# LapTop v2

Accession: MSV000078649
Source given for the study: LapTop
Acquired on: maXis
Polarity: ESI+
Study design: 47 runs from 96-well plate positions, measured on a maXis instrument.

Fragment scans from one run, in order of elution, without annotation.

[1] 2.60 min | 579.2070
ProductMz = 123.044 127.039 135.043 136.048 139.039 149.019 163.042 185.079 187.040 191.035 202.056 203.037 205.048 215.071 229.053 233.043 245.044 247.060 257.043 271.059 272.066 287.054
I = 0.73 1.00 0.88 0.41 0.55 0.26 0.96 0.25 0.54 0.35 0.33 0.39 0.30 0.32 0.30 0.33 0.28 0.45 0.58 0.44 0.37 0.67

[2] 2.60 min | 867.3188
ProductMz = 123.048 139.035 143.052 161.055 165.064 169.123 205.782 217.095 243.111 247.027 283.760 291.083 331.018 333.690 414.061 445.106 446.111 447.105 471.089 477.042 505.170 675.190
I = 0.09 0.08 0.08 0.08 0.08 0.08 0.10 0.09 0.10 0.08 0.11 0.08 0.08 0.08 0.08 1.00 0.17 0.09 0.08 0.08 0.14 0.09

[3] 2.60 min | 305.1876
ProductMz = 94.042 96.946 112.942 122.035 122.060 136.893 137.060 137.179 138.064 152.062 153.068 157.065 168.057 169.067 170.072 181.066 182.074 197.061 199.080 212.131 213.059 259.123
I = 0.44 0.11 0.11 0.65 0.12 0.12 1.00 0.11 0.12 0.10 0.47 0.11 0.11 0.17 0.12 0.11 0.10 0.11 0.12 0.14 0.11 0.10

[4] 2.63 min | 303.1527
ProductMz = 91.049 94.041 99.967 106.040 107.052 120.076 122.037 123.039 137.059 138.061 141.070 152.061 153.066 165.105 169.065 170.075 179.062 181.064 197.060 209.060 241.082 258.080
I = 0.06 0.21 0.05 0.05 0.07 0.06 0.51 0.12 1.00 0.11 0.08 0.12 0.09 0.06 0.11 0.07 0.05 0.09 0.08 0.05 0.07 0.05

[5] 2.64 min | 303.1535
ProductMz = 81.935 94.041 102.085 121.100 122.035 137.059 138.061 144.959 151.040 152.063 152.176 153.069 157.068 165.070 169.063 170.072 181.064 193.076 209.063 213.087 224.130 242.101
I = 0.06 0.17 0.06 0.06 0.79 1.00 0.07 0.05 0.10 0.23 0.07 0.24 0.09 0.08 0.19 0.07 0.20 0.07 0.06 0.08 0.05 0.08

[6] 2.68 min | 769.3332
ProductMz = 123.044 139.040 140.042 143.056 147.044 151.039 153.057 161.065 163.038 165.056 169.048 179.067 181.051 185.080 207.066 209.086 251.099 271.074 273.073 291.086 292.091 501.148
I = 0.44 1.00 0.16 0.08 0.19 0.07 0.08 0.06 0.07 0.25 0.06 0.08 0.06 0.29 0.15 0.05 0.07 0.08 0.17 0.56 0.15 0.09

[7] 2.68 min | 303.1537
ProductMz = 48.936 94.041 103.054 122.036 122.069 123.042 130.041 137.059 138.064 141.071 142.076 149.057 152.062 153.072 155.048 158.071 169.060 170.076 180.057 181.066 197.060 198.072
I = 0.04 0.12 0.04 0.47 0.04 0.05 0.04 1.00 0.07 0.07 0.04 0.05 0.14 0.09 0.06 0.04 0.08 0.05 0.08 0.10 0.08 0.08

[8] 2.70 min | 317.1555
ProductMz = 135.038 151.039 152.044 155.034 163.037 164.045 166.061 167.036 169.050 178.064 179.035 179.067 181.045 181.090 182.058 184.067 191.075 193.050 194.058 197.079 209.079 263.091
I = 0.22 0.31 0.43 0.24 0.51 0.28 0.48 0.24 0.32 0.37 1.00 0.22 0.28 0.25 0.76 0.24 0.22 0.21 0.69 0.36 0.23 0.23

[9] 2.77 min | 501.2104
ProductMz = 47.071 137.058 160.057 164.046 184.068 191.073 241.141 244.925 245.136 251.031 251.132 260.119 265.136 271.104 281.130 283.120 283.151 284.756 301.084 313.122 313.163 313.750
I = 0.22 0.35 0.22 0.20 0.30 0.21 1.00 0.19 0.20 0.22 0.28 0.19 0.34 0.28 0.51 0.23 0.47 0.19 0.23 0.23 0.32 0.21

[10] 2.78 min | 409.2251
ProductMz = 85.029 114.982 119.071 131.050 161.098 162.050 177.068 179.106 187.059 189.047 190.998 201.040 207.099 209.079 210.126 220.168 225.114 238.774 241.138 264.137 276.145 323.110
I = 0.45 0.44 0.40 0.41 0.41 0.42 0.43 0.44 0.47 0.41 0.49 0.43 0.77 0.65 0.41 0.41 0.42 0.43 0.65 0.41 1.00 0.47

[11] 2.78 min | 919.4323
ProductMz = 151.043 227.930 247.931 321.925 339.936 359.938 409.181 409.214 411.165 435.107 441.176 442.171 453.946 454.923 469.170 473.971 501.158 565.964 675.975 677.982 678.972 789.986
I = 0.29 0.47 0.44 0.38 0.45 0.35 0.34 0.35 0.34 0.27 1.00 0.45 0.77 0.35 0.33 0.28 0.32 0.32 0.31 0.60 0.50 0.60

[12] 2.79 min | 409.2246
ProductMz = 106.037 124.038 125.062 131.047 136.059 142.024 146.040 156.069 184.068 209.078 209.164 223.096 227.062 237.093 241.068 241.138 251.065 260.147 276.151 278.155 301.225 361.263
I = 0.43 0.30 0.30 0.30 0.40 0.30 0.31 0.33 0.30 0.80 0.33 0.34 0.32 0.34 0.33 0.73 0.50 0.34 0.37 1.00 0.32 0.31

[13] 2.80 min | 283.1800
ProductMz = 81.922 103.946 110.144 115.963 123.077 128.065 133.060 133.098 134.097 139.075 145.102 157.057 167.113 171.034 175.075 175.102 181.088 189.127 190.057 265.134 266.145 281.129
I = 0.46 0.53 0.45 0.44 0.44 0.43 0.51 0.75 0.43 0.66 0.92 0.45 0.49 0.48 0.68 0.48 0.45 0.49 0.44 1.00 0.63 0.71

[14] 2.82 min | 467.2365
ProductMz = 140.090 147.043 167.029 184.075 191.075 207.076 227.102 241.137 245.071 251.124 251.166 252.128 253.149 255.096 265.138 267.119 268.127 279.121 279.156 281.136 283.150 285.069
I = 0.15 0.11 0.18 0.17 0.13 0.11 0.11 0.25 0.16 1.00 0.11 0.14 0.12 0.12 0.15 0.17 0.12 0.15 0.17 0.56 0.22 0.28

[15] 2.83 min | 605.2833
ProductMz = 109.035 123.016 136.096 173.134 181.049 215.125 223.087 250.112 254.118 265.140 277.064 283.152 307.114 311.155 363.170 365.152 366.132 368.106 407.106 448.154 575.198 603.218
I = 0.60 0.56 0.57 0.55 1.00 0.63 0.63 0.53 0.55 0.54 0.64 0.89 0.57 0.67 0.55 0.81 0.80 0.60 0.61 0.52 0.52 0.74

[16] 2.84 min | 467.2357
ProductMz = 138.127 140.043 152.051 165.018 168.072 181.062 205.087 209.075 225.108 251.123 265.141 265.192 267.028 267.121 279.119 281.137 282.057 283.151 283.224 284.153 287.146 295.163
I = 0.30 0.31 0.29 0.29 0.42 0.45 0.29 0.41 0.40 0.64 0.38 0.30 0.39 0.36 0.39 0.97 0.30 1.00 0.35 0.35 0.31 0.38

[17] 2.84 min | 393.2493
ProductMz = 105.914 109.068 124.050 138.068 141.073 149.023 151.039 157.082 167.069 178.077 183.060 204.017 205.077 208.133 209.078 211.081 225.111 241.090 245.803 253.110 273.073 391.191
I = 0.24 0.28 0.23 0.24 0.26 0.25 0.25 0.29 1.00 0.26 0.25 0.27 0.24 0.26 0.29 0.24 0.48 0.29 0.27 0.25 0.24 0.24

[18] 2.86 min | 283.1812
ProductMz = 65.956 98.018 109.073 109.107 116.063 119.088 121.101 123.041 131.051 134.902 138.030 153.053 154.960 161.057 168.078 181.064 182.088 191.108 203.032 207.066 265.142 281.132
I = 0.31 0.29 0.29 0.30 0.30 0.44 0.31 0.34 0.30 0.29 0.30 1.00 0.29 0.33 0.31 0.32 0.32 0.29 0.29 0.30 0.75 0.92

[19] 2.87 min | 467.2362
ProductMz = 98.987 124.999 181.051 184.072 185.040 209.076 213.108 223.089 232.068 234.084 239.124 259.076 259.100 265.104 265.138 269.124 279.120 281.135 283.151 287.119 295.143 438.148
I = 0.21 0.21 0.22 0.15 0.57 0.19 0.16 0.22 0.21 0.23 0.16 0.16 0.19 0.14 0.40 0.15 0.49 0.85 1.00 0.17 0.16 0.15

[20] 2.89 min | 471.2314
ProductMz = 113.020 117.070 140.050 167.031 181.045 185.040 185.065 202.039 209.075 219.061 232.070 234.087 235.087 235.116 265.135 267.154 268.154 277.110 281.135 283.151 284.156 441.173
I = 0.23 0.21 0.22 0.19 0.28 0.24 0.18 0.22 0.18 0.17 0.18 1.00 0.32 0.18 0.29 0.18 0.17 0.17 0.18 0.77 0.21 0.27

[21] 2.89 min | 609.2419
ProductMz = 193.083 199.106 221.083 249.110 265.142 267.087 283.146 284.153 307.113 323.116 323.146 325.163 353.193 355.168 365.082 365.136 366.142 367.178 369.183 381.098 606.226 607.219
I = 0.47 0.63 0.43 0.44 0.73 0.53 0.56 0.51 0.45 0.48 0.44 0.50 0.95 0.62 0.60 0.62 0.47 0.53 0.52 0.47 1.00 0.63

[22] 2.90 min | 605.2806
ProductMz = 167.071 168.074 193.085 205.048 223.134 232.070 249.117 257.081 283.112 285.108 323.136 341.186 343.212 349.188 359.156 365.163 442.191 443.167 447.118 447.185 492.187 591.186
I = 0.57 0.36 0.43 1.00 0.40 0.36 0.66 0.37 0.52 0.36 0.38 0.54 0.42 0.36 0.68 0.68 0.42 0.42 0.37 0.61 0.39 0.60

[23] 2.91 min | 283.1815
ProductMz = 97.071 98.975 105.070 107.077 108.020 125.037 151.036 151.075 153.072 156.088 161.094 165.051 168.002 170.068 195.080 207.030 211.102 242.045 263.136 265.140 266.138 281.133
I = 0.11 0.11 0.11 0.11 0.13 0.11 0.13 0.12 0.11 0.11 0.11 0.11 0.12 0.12 0.12 0.13 0.11 0.12 0.11 1.00 0.29 0.26

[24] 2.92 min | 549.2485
ProductMz = 139.042 167.073 189.056 189.090 190.053 204.193 232.070 247.139 251.123 265.132 267.154 275.118 281.130 283.154 307.116 309.131 309.168 365.135 366.141 367.217 387.139 388.139
I = 0.34 0.70 0.74 0.37 0.48 0.31 0.35 0.32 0.47 0.45 0.51 0.40 0.61 0.59 0.58 0.43 0.30 1.00 0.42 0.52 0.41 0.34

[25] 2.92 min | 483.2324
ProductMz = 105.034 173.121 181.049 191.039 193.067 209.079 222.069 253.083 267.158 279.119 283.152 295.117 295.152 296.159 297.132 297.168 299.142 352.150 355.150 367.103 422.135 481.264
I = 0.55 0.35 0.69 0.53 0.35 0.48 0.36 0.37 0.88 0.54 1.00 0.63 0.46 0.77 0.45 0.54 0.46 0.40 0.37 0.35 0.36 0.74

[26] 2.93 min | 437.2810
ProductMz = 59.945 78.926 116.068 119.052 136.052 137.057 151.037 153.078 161.056 163.041 165.023 181.052 209.084 210.065 223.104 233.056 251.129 252.133 253.138 255.126 267.161 305.063
I = 0.30 0.30 0.31 0.28 0.30 0.53 0.84 0.32 0.33 0.29 0.29 0.46 0.48 0.32 0.29 0.35 1.00 0.42 0.33 0.36 0.31 0.30

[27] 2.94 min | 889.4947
ProductMz = 111.045 135.077 145.107 153.086 159.121 175.075 177.127 185.133 187.112 193.085 199.112 217.122 229.123 247.134 248.135 249.109 249.138 265.144 266.146 283.154 448.191 549.185
I = 0.04 0.04 0.04 0.04 0.07 0.05 0.04 0.04 0.10 0.15 0.09 0.10 0.06 0.24 0.05 0.07 0.05 1.00 0.20 0.07 0.04 0.05

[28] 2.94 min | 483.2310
ProductMz = 100.981 137.061 151.040 153.078 167.079 169.068 194.079 195.071 195.104 239.129 251.115 277.083 279.126 281.131 282.135 283.151 295.113 295.147 297.167 323.155 364.175 481.264
I = 0.26 0.56 0.46 0.32 0.25 0.26 0.26 0.25 0.37 0.45 0.42 0.33 0.26 0.74 0.26 0.67 0.34 0.25 0.67 0.26 0.25 1.00

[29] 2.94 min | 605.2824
ProductMz = 130.029 170.083 181.048 247.061 249.113 265.117 295.157 301.139 307.103 309.133 337.179 337.215 351.063 366.136 367.130 373.113 393.137 425.665 442.149 447.127 514.123 591.201
I = 0.56 0.51 1.00 0.53 0.75 0.54 0.49 0.49 0.55 0.56 0.55 0.50 0.48 0.50 0.44 0.55 0.44 0.46 0.54 0.81 0.46 0.57

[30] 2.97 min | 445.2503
ProductMz = 105.071 111.045 117.071 119.087 121.065 123.079 131.087 133.066 143.086 145.102 147.082 156.095 158.073 159.082 159.117 168.098 172.087 175.074 187.114 193.087 199.109 265.142
I = 1.00 0.48 0.23 0.46 0.22 0.21 0.70 0.51 0.40 0.28 0.59 0.40 0.32 0.42 0.31 0.25 0.24 0.36 0.23 0.23 0.23 0.36

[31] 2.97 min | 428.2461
ProductMz = 63.899 98.997 111.042 123.045 125.001 125.053 141.076 144.055 145.062 147.078 153.071 154.058 177.053 183.777 184.074 185.075 187.075 195.064 217.051 233.120 254.084 321.094
I = 0.06 0.11 0.06 0.06 0.25 0.06 0.10 0.08 0.06 0.09 0.06 0.07 0.06 0.06 1.00 0.09 0.07 0.07 0.06 0.06 0.06 0.07

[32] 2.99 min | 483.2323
ProductMz = 137.061 138.038 138.064 147.045 177.019 194.072 207.071 237.053 237.098 239.124 243.035 251.124 253.088 255.109 279.120 281.139 283.094 283.155 285.112 297.109 315.125 481.262
I = 0.57 0.39 0.29 0.28 0.34 0.32 0.42 0.30 0.30 0.30 0.27 0.27 0.32 0.32 0.24 0.42 0.30 0.41 0.37 0.29 0.31 1.00

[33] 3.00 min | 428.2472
ProductMz = 78.933 104.106 124.999 129.070 135.091 157.194 157.993 163.044 166.060 173.094 175.036 184.074 185.076 185.114 191.073 215.087 219.101 225.108 233.124 273.054 358.999 425.216
I = 0.09 0.28 0.42 0.10 0.08 0.08 0.08 0.09 0.21 0.09 0.07 1.00 0.26 0.09 0.11 0.07 0.10 0.11 0.19 0.08 0.07 0.07

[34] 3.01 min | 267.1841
ProductMz = 103.054 115.055 116.060 128.062 129.071 130.076 131.049 131.083 141.070 142.077 143.055 144.059 145.061 157.067 159.081 161.061 170.071 171.043 178.062 187.080 204.081 249.109
I = 0.32 1.00 0.66 0.94 0.26 0.36 0.30 0.29 0.59 0.34 0.27 0.31 0.38 0.50 0.50 0.36 0.47 0.33 0.29 0.37 0.43 0.29

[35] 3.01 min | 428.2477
ProductMz = 98.984 104.107 107.086 124.999 150.140 151.038 158.076 165.069 166.062 167.076 184.074 185.079 185.119 201.090 233.114 240.110 245.139 251.130 267.153 410.192 411.183 425.229
I = 0.08 0.12 0.05 0.32 0.04 0.04 0.04 0.04 0.05 0.05 1.00 0.11 0.04 0.05 0.05 0.05 0.05 0.05 0.05 0.07 0.05 0.04

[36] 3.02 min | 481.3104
ProductMz = 137.061 139.070 141.087 151.077 157.070 167.071 169.063 177.060 207.099 225.107 233.076 240.125 251.124 252.075 267.159 271.102 281.135 282.086 285.109 297.120 298.112 303.080
I = 1.00 0.29 0.31 0.40 0.31 0.59 0.45 0.43 0.36 0.65 0.40 0.44 0.34 0.40 0.93 0.37 0.69 0.47 0.52 0.50 0.37 0.34

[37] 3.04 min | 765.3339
ProductMz = 138.031 167.060 181.048 182.057 204.054 207.093 219.098 249.112 310.087 411.129 426.121 440.150 441.152 442.148 449.143 519.148 588.183 601.199 602.203 603.203 604.203 605.203
I = 0.12 0.12 0.29 0.12 0.12 0.12 0.14 0.24 0.12 0.12 0.15 0.15 0.20 0.15 0.17 0.19 0.15 0.14 0.13 1.00 0.40 0.23

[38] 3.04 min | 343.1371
ProductMz = 63.988 73.094 100.899 101.947 105.036 108.021 110.037 111.079 112.993 135.011 136.022 151.077 153.057 163.079 167.037 177.089 181.049 182.054 209.052 221.060 341.160 341.193
I = 0.11 0.09 0.12 0.10 0.09 0.10 0.14 0.10 0.10 0.10 0.12 0.10 0.19 0.14 0.11 0.10 1.00 0.11 0.10 0.12 0.12 0.20

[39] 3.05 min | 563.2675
ProductMz = 167.072 175.073 181.052 204.077 217.086 219.070 219.099 221.045 231.100 265.105 267.159 279.125 281.140 285.038 293.128 305.133 309.128 321.127 323.143 327.187 365.086 561.191
I = 1.00 0.27 0.52 0.21 0.19 0.20 0.23 0.22 0.24 0.34 0.38 0.26 0.29 0.23 0.21 0.24 0.21 0.41 0.21 0.20 0.21 0.26

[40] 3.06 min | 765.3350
ProductMz = 105.071 152.041 161.066 173.060 181.050 185.044 205.044 249.111 250.083 293.176 369.237 410.113 440.142 441.145 539.193 573.179 584.205 601.189 602.200 603.207 604.208 605.206
I = 0.24 0.21 0.25 0.19 0.66 0.57 0.26 0.36 0.25 0.21 0.24 0.21 0.32 0.61 0.22 0.21 0.26 0.26 0.22 1.00 0.65 0.23

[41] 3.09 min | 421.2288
ProductMz = 105.068 113.031 123.046 131.052 133.065 146.028 161.058 167.071 168.075 172.059 174.077 181.050 188.055 189.061 190.063 205.088 207.097 249.110 250.112 272.149 273.080 290.160
I = 0.17 0.14 0.19 0.24 0.19 0.16 0.17 0.52 0.14 0.16 0.45 0.29 0.21 0.27 0.27 0.22 0.22 0.56 0.15 0.18 0.18 1.00

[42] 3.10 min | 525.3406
ProductMz = 146.074 153.054 154.064 157.065 167.070 181.048 185.083 189.094 199.061 201.092 203.075 213.091 219.101 220.104 250.118 266.096 267.158 277.117 281.137 291.124 295.153 307.113
I = 0.17 0.27 0.14 0.16 0.19 1.00 0.18 0.27 0.17 0.17 0.17 0.15 0.40 0.19 0.21 0.15 0.21 0.14 0.43 0.16 0.33 0.15

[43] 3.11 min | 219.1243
ProductMz = 103.053 115.055 116.060 119.054 122.036 127.053 128.061 129.068 131.052 141.070 142.073 143.081 145.066 146.073 155.057 157.064 158.071 159.042 173.062 174.067 189.094 201.092
I = 0.29 1.00 0.42 0.17 0.20 0.29 0.89 0.90 0.58 0.32 0.20 0.17 0.64 0.38 0.23 0.75 0.71 0.38 0.25 0.81 0.32 0.28

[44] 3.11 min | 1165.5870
ProductMz = 175.073 181.050 189.092 205.086 219.101 237.114 249.113 250.116 251.124 267.122 268.125 417.156 605.221 623.233
I = 0.02 0.02 0.02 0.02 0.02 0.03 1.00 0.15 0.02 0.15 0.03 0.02 0.02 0.02

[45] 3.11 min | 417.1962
ProductMz = 96.063 107.047 110.038 115.052 123.044 141.081 145.063 154.155 163.082 167.069 173.061 174.069 181.051 190.063 205.083 211.087 215.110 217.091 239.054 249.112 315.085 333.091
I = 0.15 0.20 0.13 0.20 0.18 0.13 0.22 0.12 0.15 1.00 0.38 0.13 0.21 0.29 0.31 0.15 0.13 0.24 0.12 0.12 0.23 0.14

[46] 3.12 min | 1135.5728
ProductMz = 167.068 181.052 189.091 213.068 219.102 220.108 237.111 238.121 249.112 250.116 267.121 268.129 343.094 417.150 417.155 549.156 550.178 563.141 575.217 591.168 592.173 605.213
I = 0.05 0.07 0.06 0.05 0.40 0.08 0.09 0.07 1.00 0.24 0.18 0.06 0.05 0.07 0.09 0.21 0.05 0.06 0.05 0.09 0.07 0.07

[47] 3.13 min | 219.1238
ProductMz = 103.054 115.054 116.062 117.069 127.054 128.062 129.071 131.050 141.069 142.075 145.066 146.071 155.055 157.064 158.072 159.043 159.080 160.047 171.046 173.057 174.068 181.121
I = 0.20 0.76 0.17 0.40 0.24 1.00 0.45 0.47 0.40 0.14 0.40 0.24 0.17 0.19 0.39 0.17 0.18 0.21 0.19 0.28 0.48 0.14

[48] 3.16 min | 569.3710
ProductMz = 165.051 181.052 205.087 209.090 219.103 251.122 265.136 267.161 269.134 283.147 293.134 297.170 307.150 309.169 311.145 312.144 323.143 325.199 339.134 353.194 369.095 524.268
I = 0.43 0.42 0.48 0.42 0.48 0.67 0.63 0.83 0.42 0.71 0.54 0.53 0.99 0.52 0.65 0.46 1.00 0.68 0.49 0.99 0.55 0.44

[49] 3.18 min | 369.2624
ProductMz = 108.003 109.029 121.953 136.053 137.112 148.049 149.061 162.069 185.138 191.106 205.066 211.781 218.128 219.130 236.141 237.142 264.218 305.169 351.213 367.130 367.172 367.208
I = 0.15 0.14 0.14 0.28 0.15 0.90 0.14 0.20 0.15 0.18 0.14 0.19 0.90 0.39 1.00 0.16 0.14 0.19 0.47 0.23 0.48 0.96

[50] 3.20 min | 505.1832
ProductMz = 109.101 135.082 137.097 151.111 175.052 177.062 177.162 181.053 191.144 209.157 219.096 247.096 249.109 251.117 263.126 265.100 265.141 267.157 279.153 281.132 320.122 390.130
I = 0.26 0.18 0.20 0.23 0.16 0.15 0.19 0.43 0.17 0.21 0.33 0.17 0.18 0.16 0.16 0.55 0.74 1.00 0.17 0.15 0.17 0.17

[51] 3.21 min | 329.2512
ProductMz = 128.060 137.060 147.041 152.064 153.069 155.106 165.070 167.085 175.117 178.078 181.065 182.073 193.063 193.101 194.071 195.080 197.058 210.068 211.077 227.067 227.109 253.089
I = 0.39 1.00 0.36 0.47 0.32 0.49 0.67 0.74 0.77 0.51 0.42 0.39 0.39 0.36 0.38 0.71 0.40 0.32 0.32 0.34 0.73 0.41

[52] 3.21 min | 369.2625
ProductMz = 110.979 112.086 120.053 136.050 136.117 148.051 161.088 179.090 181.030 183.108 191.106 218.066 218.128 236.139 237.142 249.078 349.204 351.172 351.214 352.215 367.172 367.209
I = 0.26 0.20 0.20 0.22 0.19 0.39 0.23 0.27 0.18 0.18 0.19 0.21 0.74 0.58 0.24 0.19 0.21 0.23 0.64 0.21 0.45 1.00

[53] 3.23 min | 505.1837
ProductMz = 105.064 120.080 121.102 133.099 135.081 137.096 162.029 173.129 176.045 181.047 181.079 234.026 263.127 265.105 265.139 266.110 266.143 267.156 268.167 305.130 321.076 490.109
I = 0.08 0.09 0.12 0.25 0.14 0.12 0.13 0.09 0.11 0.32 0.09 0.10 0.20 0.47 0.48 0.09 0.14 1.00 0.11 0.10 0.09 0.09

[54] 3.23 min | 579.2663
ProductMz = 124.051 145.065 152.046 167.070 168.071 173.060 181.050 182.051 183.066 233.078 235.098 236.106 267.157 287.045 308.148 325.095 335.150 369.132 387.145 388.151 417.154 577.213
I = 0.08 0.05 0.05 1.00 0.11 0.23 0.39 0.05 0.05 0.15 0.06 0.05 0.16 0.07 0.06 0.05 0.06 0.06 0.16 0.11 0.08 0.09

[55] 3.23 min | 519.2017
ProductMz = 69.944 105.142 117.073 137.056 151.035 160.994 161.125 181.051 194.075 205.095 233.080 243.073 251.075 251.123 265.141 267.155 268.155 277.108 277.138 278.140 279.154 505.216
I = 0.19 0.19 0.21 0.26 0.32 0.21 0.20 0.70 0.21 0.30 0.19 0.19 0.30 0.23 0.36 1.00 0.47 0.29 0.39 0.21 0.42 0.23

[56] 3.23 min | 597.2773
ProductMz = 111.040 139.041 161.059 167.071 167.106 173.061 181.049 182.051 187.075 221.080 233.080 249.111 263.087 267.157 347.149 351.173 352.176 353.195 354.194 369.220 387.147 417.149
I = 0.16 0.17 0.21 0.47 0.15 0.14 1.00 0.25 0.18 0.21 0.77 0.15 0.21 0.29 0.24 0.25 0.15 0.25 0.25 0.15 0.16 0.27

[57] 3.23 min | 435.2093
ProductMz = 93.071 107.956 145.067 148.097 153.049 157.017 162.081 167.070 181.050 182.052 209.081 221.074 233.078 234.079 235.063 238.086 248.103 251.090 267.156 268.158 273.080 369.128
I = 0.16 0.17 0.26 0.18 0.28 0.21 0.19 0.56 1.00 0.29 0.16 0.22 0.26 0.23 0.17 0.18 0.21 0.16 0.33 0.20 0.25 0.19

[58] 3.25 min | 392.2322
ProductMz = 137.060 145.054 151.074 159.067 160.063 161.061 162.068 167.069 172.063 173.067 177.092 186.078 188.055 189.064 193.086 194.092 200.092 212.089 242.142 260.150 261.154 262.151
I = 0.05 0.04 0.06 0.04 0.25 0.04 0.05 0.05 0.27 0.10 0.29 0.06 0.08 0.14 0.08 0.05 0.04 0.04 0.09 1.00 0.23 0.04

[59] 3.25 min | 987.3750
ProductMz = 151.035 163.034 167.032 167.073 181.052 198.858 227.135 260.148 261.159 283.086 297.173 391.731 395.123 418.105 475.116 487.200 489.127 505.130 506.135 506.196 507.137 534.166
I = 0.05 0.04 0.06 0.06 0.07 0.04 0.05 0.10 0.05 0.04 0.04 0.04 0.05 0.04 0.06 0.05 0.06 1.00 0.39 0.06 0.05 0.06

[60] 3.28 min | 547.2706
ProductMz = 108.091 109.093 143.090 163.044 165.054 181.049 183.064 185.082 197.031 203.010 207.067 214.933 251.129 253.156 267.157 293.132 305.137 307.148 377.258 386.172 405.115 545.188
I = 0.15 0.13 0.14 0.13 0.13 0.24 0.13 0.13 0.13 0.13 0.18 0.15 0.13 0.13 1.00 0.17 0.34 0.25 0.14 0.15 0.14 0.17

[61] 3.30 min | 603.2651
ProductMz = 65.008 123.042 137.060 152.049 155.068 167.071 181.052 182.052 185.040 197.077 232.117 260.107 267.157 291.159 313.113 331.114 351.173 365.152 440.144 441.151 442.155 572.188
I = 0.32 0.40 0.41 0.29 0.45 0.43 1.00 0.79 0.33 0.30 0.39 0.74 0.37 0.42 0.29 0.73 0.49 0.32 0.75 0.82 0.51 0.33

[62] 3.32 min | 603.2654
ProductMz = 128.060 151.036 181.047 182.055 183.053 185.042 208.036 209.077 209.100 249.116 260.101 267.160 339.181 341.155 351.176 357.204 393.182 425.112 440.140 441.146 442.159 443.165
I = 0.34 0.48 1.00 0.36 0.35 0.36 0.28 0.30 0.28 0.34 0.28 0.35 0.31 0.33 0.34 0.31 0.45 0.39 0.67 0.96 0.52 0.29

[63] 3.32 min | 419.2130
ProductMz = 103.053 115.054 117.070 129.069 144.056 145.065 156.057 159.080 167.070 168.070 173.060 174.062 184.052 187.074 190.063 202.062 203.070 205.086 217.086 235.096 315.086 330.109
I = 0.12 0.29 0.25 0.11 0.11 0.72 0.29 0.13 0.53 0.12 1.00 0.10 0.13 0.17 0.62 0.23 0.15 0.61 0.79 0.15 0.31 0.20
